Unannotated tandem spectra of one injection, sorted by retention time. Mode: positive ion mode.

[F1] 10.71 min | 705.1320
Large (above 10% of base peak):
705.133
Small (below 10%):
154.039,216.913,258.207,348.174,354.881,434.990,702.491

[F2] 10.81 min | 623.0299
Large (above 10% of base peak):
290.929,331.953,351.961,393.968,413.996,415.975,455.993,475.989,477.992,540.009,541.009,558.023,621.429,623.033
Small (below 10%):
333.945,395.968,457.973,560.357

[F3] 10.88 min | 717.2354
Large (above 10% of base peak):
237.079,238.079,239.079
Small (below 10%):
167.056,223.062,224.066,225.042,226.056,240.079,299.063,311.101,313.095,355.076,437.219

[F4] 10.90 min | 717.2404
Large (above 10% of base peak):
237.079,238.080,239.078
Small (below 10%):
223.058,225.040,240.075,241.090,301.056,311.096,359.025,573.495,619.459

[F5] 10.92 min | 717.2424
Large (above 10% of base peak):
237.079,238.080,239.081
Small (below 10%):
101.060,120.962,142.949,167.048,225.051,240.074,243.186,259.040,300.061,311.095,356.062,387.107,574.490,597.465,619.467

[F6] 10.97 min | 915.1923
Large (above 10% of base peak):
223.063,224.065,285.014,299.057,300.064,301.061,355.071,356.071,357.066,358.071,359.031,360.033,361.026,372.098,373.101,432.085,913.193,915.195

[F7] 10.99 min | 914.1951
Large (above 10% of base peak):
223.064,224.062,285.008,299.061,300.062,301.059,355.070,356.070,357.068,358.068,359.028,360.030,361.028,371.099,372.104,373.097,431.093,914.197

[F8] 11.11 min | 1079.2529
Large (above 10% of base peak):
223.066,225.043,299.064,355.068,356.069,357.064,358.066,359.028,361.025,371.100,372.100,373.096,374.097,429.087,431.090,447.120,1077.261,1079.254

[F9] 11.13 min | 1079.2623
Large (above 10% of base peak):
299.062,301.061,355.069,356.072,357.069,358.066,359.029,360.037,361.029,371.103,372.102,373.100,429.092,430.089,431.088,445.121,1077.262,1079.266

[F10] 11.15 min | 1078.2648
Large (above 10% of base peak):
223.064,299.061,300.065,301.061,355.070,356.071,357.068,358.067,359.028,360.030,361.026,371.102,372.101,373.096,429.085,430.090,431.088,1078.265

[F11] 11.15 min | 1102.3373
Large (above 10% of base peak):
167.057,223.070,225.041,445.132,467.104,469.105,507.091,541.120,542.121,543.117,581.114,582.136,615.146,617.141
Small (below 10%):
224.066,544.115,657.137,689.192

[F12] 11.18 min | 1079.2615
Large (above 10% of base peak):
167.053,223.062,299.065,300.065,355.071,356.069,357.072,358.066,359.031,360.035,361.022,371.101,372.103,373.103,429.087,431.086,1077.255,1079.258

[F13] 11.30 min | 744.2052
Large (above 10% of base peak):
167.054,225.043,239.094,240.094,281.053,285.009,299.063,300.064,301.051,355.067,359.029,360.029,361.028,415.034,416.037
Small (below 10%):
266.992,429.097,503.102

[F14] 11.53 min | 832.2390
Large (above 10% of base peak):
167.054,221.083,225.043,239.095,240.095,285.011,299.063,300.063,301.059,355.070,356.069,357.066,359.030,360.027,361.028,373.082,415.037,429.090

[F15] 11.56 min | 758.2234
Large (above 10% of base peak):
167.055,225.045,239.095,240.098,281.049,299.062,300.063,301.061,344.980,355.072,359.029,360.030,415.038,416.039,429.090,503.105
Small (below 10%):
149.044,221.085

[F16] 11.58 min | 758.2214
Large (above 10% of base peak):
167.055,225.043,239.095,281.050,299.062,300.062,301.062,344.976,355.071,359.028,360.029,361.025,415.037,416.039,429.088,503.108
Small (below 10%):
240.096,356.071

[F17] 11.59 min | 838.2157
Large (above 10% of base peak):
167.055,225.042,239.097,240.094,241.095,299.062,300.065,301.060,302.057,355.071,356.070,357.069,358.072,359.027,360.029,361.023,417.033,838.205

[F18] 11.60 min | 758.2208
Large (above 10% of base peak):
149.045,167.055,225.043,239.095,281.051,299.061,300.062,301.060,344.977,355.070,359.029,360.029,361.026,415.037,416.037,429.088,503.106
Small (below 10%):
240.096

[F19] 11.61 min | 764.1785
Large (above 10% of base peak):
167.055,225.042,227.040,239.094,240.094,241.094,299.062,300.063,301.059,302.059,355.070,357.069,359.029,360.028,361.026,362.026,417.034,764.178

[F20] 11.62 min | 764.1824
Large (above 10% of base peak):
167.055,168.056,169.053,225.043,227.040,239.095,240.096,241.093,299.061,300.063,301.059,302.059,357.067,359.029,360.029,361.027,417.037,764.178

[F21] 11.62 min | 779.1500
Large (above 10% of base peak):
779.152
Small (below 10%):
149.050,159.021,184.073,213.014,235.093

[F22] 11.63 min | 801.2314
Large (above 10% of base peak):
149.045,167.056,225.044,239.094,281.053,299.062,300.062,301.063,344.976,355.068,359.029,361.028,415.034,429.092
Small (below 10%):
240.098,360.028,416.038,503.109

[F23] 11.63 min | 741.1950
Large (above 10% of base peak):
149.046,167.056,168.057,221.088,225.043,239.098,281.051,299.062,300.062,301.056,341.016,344.982,359.031,360.028,361.028,415.035,416.042,429.089

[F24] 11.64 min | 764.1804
Large (above 10% of base peak):
167.055,225.042,227.040,239.095,240.097,241.093,299.062,300.063,301.059,302.059,357.068,359.029,360.028,361.026,362.026,417.034,431.088,764.177

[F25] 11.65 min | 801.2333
Large (above 10% of base peak):
167.057,225.045,239.094,281.052,299.062,300.065,301.062,355.070,359.030,360.026,415.037,429.091
Small (below 10%):
149.045,240.096,341.022,344.974,416.038,503.107

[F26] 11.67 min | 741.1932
Large (above 10% of base peak):
149.045,167.055,225.046,226.047,239.094,240.097,281.054,285.009,299.062,300.065,301.053,355.070,359.030,360.030,361.029,415.048,416.035,429.090

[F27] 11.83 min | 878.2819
Large (above 10% of base peak):
237.078,238.080,239.077
Small (below 10%):
181.070,223.062,225.042,299.061,311.097,312.096,355.072,385.115

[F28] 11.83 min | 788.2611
Large (above 10% of base peak):
237.079,238.080,239.076
Small (below 10%):
167.061,207.028,223.061,225.041,227.021,240.077,295.104,299.062,311.098,312.102,313.109

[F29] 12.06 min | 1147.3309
Large (above 10% of base peak):
223.063,239.094,281.051,285.011,297.084,299.065,355.070,356.067,357.071,359.026,371.103,372.100,373.091,429.090,430.089,431.086,445.120,446.119

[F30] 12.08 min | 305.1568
Large (above 10% of base peak):
305.157
Small (below 10%):
107.084,173.133,220.201,303.146

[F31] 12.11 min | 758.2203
Large (above 10% of base peak):
167.055,225.043,239.095,281.054,299.062,300.063,301.059,344.974,355.069,359.028,360.029,415.039,416.041,429.087,503.096
Small (below 10%):
149.045,285.007,361.024

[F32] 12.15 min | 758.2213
Large (above 10% of base peak):
167.055,225.041,239.094,240.093,281.052,299.061,300.061,301.061,344.978,355.071,356.071,359.028,360.029,361.025,415.034,429.088,503.110
Small (below 10%):
226.040

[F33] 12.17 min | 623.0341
Large (above 10% of base peak):
393.967,413.977,415.968,455.985,475.990,477.987,540.008,541.008,558.016,623.032
Small (below 10%):
125.991,274.932,287.942,289.947,309.951,331.954,351.954,559.017

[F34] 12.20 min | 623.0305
Large (above 10% of base peak):
331.955,393.970,413.974,415.971,455.986,475.999,477.989,540.004,541.004,558.013,623.031
Small (below 10%):
147.013,289.936,290.927,351.959,352.947,373.962,478.975

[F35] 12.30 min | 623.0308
Large (above 10% of base peak):
331.957,351.960,393.968,413.978,415.975,455.986,475.995,477.990,540.008,541.010,558.019,623.033
Small (below 10%):
289.944,329.962,391.969,395.966,457.975,478.978

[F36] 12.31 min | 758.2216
Large (above 10% of base peak):
149.045,167.055,225.042,239.095,240.095,281.050,299.061,300.063,301.059,344.976,355.069,359.028,360.028,361.027,415.035,429.089
Small (below 10%):
356.071,503.107

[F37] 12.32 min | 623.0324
Large (above 10% of base peak):
289.946,331.955,351.958,393.969,413.974,415.972,455.988,475.995,477.989,540.005,541.009,558.014,623.031
Small (below 10%):
269.937,287.947,311.943,329.962,353.953

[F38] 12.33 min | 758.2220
Large (above 10% of base peak):
167.056,225.043,239.094,281.052,285.010,299.062,300.062,301.058,344.976,355.069,359.028,360.029,361.027,415.037,416.038,429.089,503.108
Small (below 10%):
149.044

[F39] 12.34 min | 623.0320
Large (above 10% of base peak):
331.955,393.972,413.978,415.975,455.983,475.994,477.987,540.005,541.007,558.017,623.032
Small (below 10%):
125.992,289.941,351.962,353.955,373.963,395.966,457.983

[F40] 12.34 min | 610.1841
Large (above 10% of base peak):
167.055,225.045,239.095,240.096,281.050,285.009,299.063,300.060,303.019,355.071,356.070,357.069,415.035,418.995
Small (below 10%):
221.086,241.088,286.008,400.978

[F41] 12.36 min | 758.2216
Large (above 10% of base peak):
167.055,225.043,239.095,281.052,299.062,300.062,301.058,355.070,359.028,360.028,361.025,415.036,429.088,503.111
Small (below 10%):
240.096,344.975,356.070,416.038

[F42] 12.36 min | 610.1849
Large (above 10% of base peak):
167.052,221.087,225.043,239.095,240.097,281.054,285.011,286.013,287.014,299.061,300.055,303.018,344.980,355.070,356.074,357.065,418.995,420.002

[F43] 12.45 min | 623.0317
Large (above 10% of base peak):
331.954,393.971,413.978,415.972,455.989,475.993,477.990,540.008,541.011,558.016,623.034
Small (below 10%):
269.935,289.942,333.952,351.961,353.957,395.973,457.980

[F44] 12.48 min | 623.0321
Large (above 10% of base peak):
331.954,393.970,413.978,415.973,455.988,475.996,477.992,540.008,541.011,558.019,623.033
Small (below 10%):
125.993,269.939,289.945,351.962,457.984,478.986,559.024

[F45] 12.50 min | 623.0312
Large (above 10% of base peak):
331.953,393.971,413.977,415.972,455.988,475.992,477.990,540.007,558.018,623.032
Small (below 10%):
289.943,333.950,351.961,353.956,395.965,457.985,541.005,559.017

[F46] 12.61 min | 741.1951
Large (above 10% of base peak):
167.056,225.044,239.094,281.053,299.063,300.063,344.977,355.069,359.029,360.031,415.036
Small (below 10%):
149.044,168.057,221.083,301.063,361.030,416.037,429.093

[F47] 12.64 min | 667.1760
Large (above 10% of base peak):
225.042,239.094,359.028,622.030,623.031
Small (below 10%):
167.059,240.096,299.064,300.059,341.020,342.027,343.003,355.064,360.028,361.018,429.086,540.012,558.020

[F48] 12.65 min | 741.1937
Large (above 10% of base peak):
167.056,225.043,239.092,281.053,285.009,299.062,300.063,301.058,344.978,345.975,355.070,359.028,360.035,361.023,415.037
Small (below 10%):
240.096,356.065,622.028

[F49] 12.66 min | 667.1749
Large (above 10% of base peak):
167.055,225.043,239.093,359.028,622.028,623.041
Small (below 10%):
227.024,240.093,285.006,286.007,299.061,303.019,341.016,355.068,360.027,361.025,418.998,429.089

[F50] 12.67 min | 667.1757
Large (above 10% of base peak):
167.057,225.043,239.099,359.029,360.027,622.027,623.034
Small (below 10%):
149.044,223.060,240.092,285.009,299.064,341.018,343.013,361.022,419.002,429.083,477.988

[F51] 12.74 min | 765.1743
Large (above 10% of base peak):
225.045,299.063,300.064,301.065,302.060,355.065,357.068,359.031,361.025,362.035,540.003,602.027,677.963,695.978,721.954,739.963,763.174,765.166

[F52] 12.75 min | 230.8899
Large (above 10% of base peak):
124.089,128.892,136.991,145.085,147.085,149.083,150.938,156.889,168.947,173.955,174.904,191.000,192.907,193.916,201.012,204.943,210.922,228.936

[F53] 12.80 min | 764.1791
Large (above 10% of base peak):
149.046,167.054,225.040,239.097,241.095,287.005,299.062,300.059,301.058,359.027,360.027,361.026,431.089,602.022,677.966,695.973,721.952,764.175

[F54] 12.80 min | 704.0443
Large (above 10% of base peak):
266.911,602.024,622.034,644.008,645.016
Small (below 10%):
215.105,225.056,238.869,243.062,299.074,322.861,415.983,540.003,540.718,551.687,610.320,646.010,685.987

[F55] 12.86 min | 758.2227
Large (above 10% of base peak):
149.045,167.056,225.042,239.095,281.051,299.062,300.061,301.060,344.975,355.071,359.030,360.028,361.027,415.036,416.037,429.087
Small (below 10%):
356.072,503.104

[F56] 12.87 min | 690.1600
Large (above 10% of base peak):
167.055,225.047,226.042,239.095,240.097,241.094,342.020,356.066,357.066,359.036,360.031,361.029,362.028,431.083,540.014,602.021,622.040,690.160

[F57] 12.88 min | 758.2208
Large (above 10% of base peak):
167.054,225.042,239.094,240.095,281.050,299.061,300.061,301.058,344.977,355.069,356.070,359.028,360.028,361.025,415.036,429.088,503.108
Small (below 10%):
149.044

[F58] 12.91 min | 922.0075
Large (above 10% of base peak):
355.061,622.037,922.013
Small (below 10%):
140.143,260.917,262.958,274.891,366.945,500.367,522.772,547.350,602.005,712.764,717.556,721.763,738.815,739.304,791.136

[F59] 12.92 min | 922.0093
Large (above 10% of base peak):
622.024,922.009
Small (below 10%):
176.061,207.011,221.082,285.997,301.145,302.990,478.000,491.004,582.798,741.593,754.153,790.000

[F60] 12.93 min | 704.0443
Large (above 10% of base peak):
622.031,644.014,645.020
Small (below 10%):
212.998,225.043,286.996,311.917,329.959,356.068,370.902,457.870,543.999,551.705,563.170,563.696,582.023,634.714,685.991

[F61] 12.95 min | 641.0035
Large (above 10% of base peak):
133.966,150.064,237.074,248.896,255.066,269.973,299.069,466.839,477.966,481.415,501.478,537.997,539.979,540.994,560.933,602.027,603.020,622.023

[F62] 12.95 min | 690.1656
Large (above 10% of base peak):
167.058,225.041,226.046,227.039,239.093,240.092,299.058,356.069,357.068,358.074,359.029,360.026,361.027,431.085,477.999,540.005,602.026,690.162

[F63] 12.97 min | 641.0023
Large (above 10% of base peak):
223.075,237.081,238.076,415.819,428.210,463.925,499.741,538.682,575.955,601.957,602.017,603.035,622.026,640.994

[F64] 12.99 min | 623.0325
Large (above 10% of base peak):
331.953,393.970,413.977,415.972,455.986,475.993,477.989,540.007,541.009,558.018,623.031
Small (below 10%):
269.937,289.944,290.927,329.955,351.960,353.955,457.982

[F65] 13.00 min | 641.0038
Large (above 10% of base peak):
237.081,239.069,287.949,337.093,371.095,374.996,384.828,413.014,441.477,492.720,519.854,549.358,578.496,596.868,602.025,622.037,641.010

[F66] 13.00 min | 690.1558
Large (above 10% of base peak):
225.045,226.044,227.038,239.096,241.091,285.012,299.061,356.070,357.061,359.032,360.034,361.025,362.022,420.994,433.077,540.007,602.020,690.159

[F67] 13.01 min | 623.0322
Large (above 10% of base peak):
331.954,393.970,413.976,415.973,455.988,475.993,477.990,540.007,541.007,558.015,623.032
Small (below 10%):
269.938,287.948,289.943,290.928,351.958,395.969,457.982

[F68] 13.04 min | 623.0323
Large (above 10% of base peak):
331.955,393.970,413.976,415.973,455.987,475.993,477.989,540.006,541.010,558.017,623.032
Small (below 10%):
125.991,287.946,289.942,351.959,457.985,478.991,559.018

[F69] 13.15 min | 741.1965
Large (above 10% of base peak):
167.055,225.042,239.095,240.096,281.054,299.062,300.059,301.058,344.977,355.073,359.029,360.029,415.037
Small (below 10%):
149.046,285.013,341.019,361.027,429.087

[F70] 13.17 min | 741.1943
Large (above 10% of base peak):
149.043,167.055,225.043,239.096,240.095,281.051,299.062,300.062,301.061,344.975,355.073,359.029,360.031,415.036
Small (below 10%):
147.064,168.056,285.009,361.028

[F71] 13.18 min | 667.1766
Large (above 10% of base peak):
167.057,225.041,239.091,285.012,286.011,299.057,342.999,355.073,359.030,360.026,361.025,539.994,622.031,623.026
Small (below 10%):
223.066,240.097,418.995,477.989

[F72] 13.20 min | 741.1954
Large (above 10% of base peak):
149.046,167.055,168.057,225.044,239.095,281.050,285.011,299.061,300.063,301.058,344.978,355.068,359.030,360.029,415.037
Small (below 10%):
341.023,345.983,417.039

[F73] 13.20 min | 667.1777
Large (above 10% of base peak):
167.052,225.042,239.094,285.007,299.064,341.013,343.007,355.068,359.028,360.033,361.026,418.998,622.030,623.041
Small (below 10%):
286.008,303.017,540.005,558.014

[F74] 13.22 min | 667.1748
Large (above 10% of base peak):
167.054,225.040,239.095,285.012,299.063,343.001,355.069,359.028,360.029,361.029,418.994,622.034,623.028
Small (below 10%):
207.032,324.982,341.013,430.087,540.008

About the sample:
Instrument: maXis
Run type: blank
Method: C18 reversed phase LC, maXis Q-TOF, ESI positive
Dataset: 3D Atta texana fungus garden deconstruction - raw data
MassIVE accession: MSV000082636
